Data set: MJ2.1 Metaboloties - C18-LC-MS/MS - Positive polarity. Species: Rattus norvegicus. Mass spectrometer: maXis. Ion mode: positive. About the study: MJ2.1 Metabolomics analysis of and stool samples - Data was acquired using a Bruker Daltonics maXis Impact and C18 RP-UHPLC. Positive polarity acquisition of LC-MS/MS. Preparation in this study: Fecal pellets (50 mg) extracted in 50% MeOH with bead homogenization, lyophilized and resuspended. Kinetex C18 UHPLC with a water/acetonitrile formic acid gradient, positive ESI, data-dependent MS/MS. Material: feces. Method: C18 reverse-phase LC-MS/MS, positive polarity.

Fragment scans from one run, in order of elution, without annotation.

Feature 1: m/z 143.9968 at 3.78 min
strong (>30%): 79.0181 84.9598 88.0232 102.9703 122.0193
medium (5-30%): 56.9653 70.0129 97.0076 120.0237 120.9809 121.9662
weak (<5%): 97.0286 134.0123

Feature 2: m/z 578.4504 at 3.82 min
strong (>30%): 578.4509
medium (5-30%): 55.0441 72.0810 86.0963 89.8854 100.0758 125.0330 126.0913 140.0680 215.9591 400.1643

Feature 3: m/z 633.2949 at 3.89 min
strong (>30%): 383.1281 401.1389 508.2122 633.2980
medium (5-30%): 224.0599 254.0701 384.1318 402.1416 509.2147

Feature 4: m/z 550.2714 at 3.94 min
strong (>30%): 463.2378 481.2476
medium (5-30%): 180.1015 427.2122 445.2274 482.2531 499.2576
weak (<5%): 126.0914 531.3553

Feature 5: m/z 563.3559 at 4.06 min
strong (>30%): 563.3584
medium (5-30%): 545.3501
weak (<5%): 70.0658 83.0864 86.0864 109.1012 126.9399 140.0688 166.8135 312.6913 347.2238 465.3592

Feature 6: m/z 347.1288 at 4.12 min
strong (>30%): 316.1280 347.1290
medium (5-30%): 284.1380 285.1430
weak (<5%): 95.0101 197.0942 270.1229 283.2042 288.1586 299.1241 317.1316 330.1687

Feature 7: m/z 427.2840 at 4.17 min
strong (>30%): 81.0702 95.0856 157.1014 183.1178 185.1326 197.1328 209.1329 354.2514 409.2730
medium (5-30%): 107.0856 121.1012 171.1170 195.1164 211.1478 223.1486 251.1799 363.2682 372.2623

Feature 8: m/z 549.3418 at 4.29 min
strong (>30%): 299.1748 300.1826 549.3419
medium (5-30%): 301.1881 424.2599 425.2672
weak (<5%): 426.2741

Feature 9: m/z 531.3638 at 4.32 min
strong (>30%): 55.0849 140.0684 142.0499 180.1018 230.0715 363.2500 430.2324 463.2367 466.2533

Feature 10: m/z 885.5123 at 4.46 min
strong (>30%): 343.1659
medium (5-30%): 180.1020 344.1709 468.2479 635.3470 760.4289 885.5117
weak (<5%): 593.3322 762.6387

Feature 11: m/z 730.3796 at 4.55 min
strong (>30%): 148.0734 190.0839 202.0839 315.1675 492.2473 617.3315
medium (5-30%): 158.0939 203.0869 281.1624 313.1507 325.1516 327.1683 367.1632 438.1977 493.2487 615.3192 616.3197 618.3347

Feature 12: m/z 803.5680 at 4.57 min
strong (>30%): 341.2477 359.2579
medium (5-30%): 159.1167 281.2245 323.2360 342.2523 355.2636
weak (<5%): 199.1481 213.1638
